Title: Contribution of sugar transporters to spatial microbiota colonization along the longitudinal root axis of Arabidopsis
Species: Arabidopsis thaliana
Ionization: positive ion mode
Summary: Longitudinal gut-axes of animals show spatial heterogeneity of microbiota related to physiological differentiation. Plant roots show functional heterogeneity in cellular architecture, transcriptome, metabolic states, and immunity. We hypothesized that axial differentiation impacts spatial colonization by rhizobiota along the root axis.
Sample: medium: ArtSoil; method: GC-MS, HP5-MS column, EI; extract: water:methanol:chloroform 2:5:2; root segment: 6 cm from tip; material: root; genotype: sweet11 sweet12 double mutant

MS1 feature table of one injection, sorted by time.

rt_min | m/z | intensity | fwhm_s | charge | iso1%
20.10 | 84.0 | 2.6e3 | 3 | - | -
20.10 | 313.2 | 8.4e3 | 2 | 1 | 29
20.10 | 329.2 | 7.6e3 | 2 | 1 | 24
20.10 | 213.1 | 5.7e3 | 2 | 1 | 20
20.10 | 71.1 | 5.1e3 | 2 | - | -
20.10 | 97.1 | 5.1e3 | 2 | - | -
20.10 | 132.0 | 4.6e3 | 3 | - | -
20.10 | 95.1 | 4.4e3 | 2 | - | -
20.10 | 247.1 | 4.3e3 | 2 | 1 | 23
20.10 | 85.0 | 4.2e3 | 3 | - | -
20.10 | 143.0 | 4.1e3 | 2 | - | -
20.10 | 231.1 | 3.6e3 | 2 | - | -
20.10 | 229.1 | 3.0e3 | 2 | - | -
20.10 | 113.1 | 3.0e3 | 2 | - | -
20.10 | 157.0 | 2.7e3 | 3 | - | -
20.10 | 246.1 | 2.6e3 | 2 | - | -
20.10 | 81.0 | 2.6e3 | 3 | - | -
20.10 | 228.1 | 2.6e3 | 2 | - | -
20.10 | 297.2 | 2.6e3 | 2 | 1 | 33
20.10 | 173.0 | 2.5e3 | 2 | - | -
20.10 | 99.0 | 2.3e3 | 2 | - | -
20.10 | 171.1 | 2.2e3 | 2 | - | -
20.10 | 123.0 | 2.1e3 | 2 | - | -
20.11 | 201.1 | 1.1e4 | 2 | 1 | 20
20.11 | 111.1 | 6.8e3 | 2 | - | -
20.11 | 98.0 | 4.0e3 | 2 | - | -
20.11 | 169.1 | 3.5e3 | 2 | - | -
20.11 | 112.1 | 3.4e3 | 2 | - | -
20.11 | 469.3 | 2.8e3 | 2 | 1 | 28
20.11 | 172.0 | 2.8e3 | 2 | - | -
20.11 | 82.0 | 2.6e3 | 2 | - | -
20.11 | 117.0 | 7.1e3 | 3 | - | -
20.11 | 83.1 | 5.7e3 | 2 | - | -
20.11 | 156.0 | 2.7e3 | 3 | - | -
20.11 | 204.1 | 1.3e4 | 2 | - | -
20.11 | 185.1 | 5.3e3 | 2 | 1 | 23
20.11 | 367.3 | 2.3e3 | 2 | 1 | 28
20.11 | 386.2 | 2.3e3 | 2 | 1 | 32
20.18 | 203.0 | 2.8e3 | 2 | - | -
20.33 | 221.1 | 4.4e3 | 2 | 1 | 26
20.33 | 295.1 | 2.4e3 | 2 | 1 | 28
20.45 | 356.1 | 2.0e3 | 2 | - | -
20.46 | 399.3 | 3.3e3 | 2 | 1 | 33
20.52 | 242.1 | 5.0e3 | 2 | - | -
20.52 | 314.1 | 3.7e3 | 2 | - | -
20.52 | 361.2 | 6.1e3 | 2 | 1 | 30
20.53 | 315.0 | 2.3e3 | 3 | - | -
20.53 | 218.0 | 1.2e4 | 2 | - | -
20.53 | 389.0 | 7.4e3 | 2 | - | -
20.53 | 373.0 | 7.2e3 | 2 | 1 | 40
20.53 | 156.0 | 4.9e3 | 2 | - | -
20.53 | 466.1 | 4.8e3 | 1 | - | -
20.53 | 218.9 | 4.6e3 | 2 | - | -
20.53 | 179.0 | 4.6e3 | 2 | - | -
20.53 | 187.0 | 3.1e3 | 2 | - | -
20.53 | 375.0 | 3.1e3 | 2 | 1 | 27
20.53 | 313.0 | 2.0e3 | 2 | - | -
20.54 | 451.1 | 1.6e4 | 2 | 1 | 45
20.54 | 348.1 | 6.4e3 | 2 | 1 | 28
20.54 | 467.1 | 5.6e3 | 2 | 1 | 47
20.54 | 529.1 | 4.9e3 | 1 | - | -
20.54 | 390.0 | 4.0e3 | 2 | - | -
20.54 | 259.1 | 4.0e3 | 2 | 1 | 26
20.54 | 530.1 | 2.8e3 | 1 | - | -
20.54 | 391.0 | 2.3e3 | 2 | 1 | 42
20.54 | 355.1 | 5.1e3 | 2 | 1 | 35
20.54 | 311.0 | 2.4e3 | 2 | - | -
20.57 | 125.0 | 2.2e3 | 2 | - | -
20.57 | 112.1 | 1.2e4 | 1 | - | -
20.57 | 83.1 | 5.8e3 | 2 | - | -
20.57 | 297.2 | 3.3e3 | 2 | - | -
20.57 | 166.0 | 2.6e3 | 2 | - | -
20.57 | 158.1 | 2.3e3 | 2 | - | -
20.57 | 184.1 | 2.2e3 | 2 | - | -
20.57 | 121.1 | 2.1e3 | 2 | - | -
20.58 | 70.1 | 9.9e3 | 2 | - | -
20.58 | 71.1 | 9.9e3 | 2 | - | -
20.58 | 113.1 | 6.5e3 | 2 | 1 | 13
20.58 | 84.1 | 5.3e3 | 2 | - | -
20.58 | 143.1 | 5.2e3 | 2 | - | -
20.58 | 98.0 | 4.9e3 | 2 | - | -
20.58 | 139.1 | 3.7e3 | 2 | - | -
20.58 | 203.0 | 3.4e3 | 2 | - | -
20.58 | 157.0 | 2.8e3 | 2 | - | -
20.58 | 111.1 | 2.2e3 | 2 | - | -
20.58 | 82.1 | 2.1e3 | 2 | - | -
20.58 | 243.1 | 4.1e3 | 2 | 1 | 25
20.58 | 191.1 | 1.7e4 | 2 | 1 | 18
20.58 | 169.0 | 5.7e3 | 2 | 1 | 19
20.58 | 271.1 | 5.3e3 | 2 | 1 | 27
20.58 | 319.1 | 3.2e3 | 2 | - | -
20.58 | 116.0 | 2.2e3 | 2 | - | -
20.66 | 236.0 | 2.4e3 | 2 | 1 | 24
20.67 | 169.0 | 4.5e3 | 2 | - | -
20.67 | 243.1 | 3.5e3 | 2 | - | -
20.67 | 333.1 | 2.9e3 | 2 | 1 | 37
20.67 | 271.1 | 4.2e3 | 2 | 1 | 31
20.67 | 494.2 | 3.7e3 | 2 | 1 | 49
20.67 | 189.0 | 3.0e3 | 3 | - | -
20.67 | 245.1 | 2.4e3 | 2 | - | -
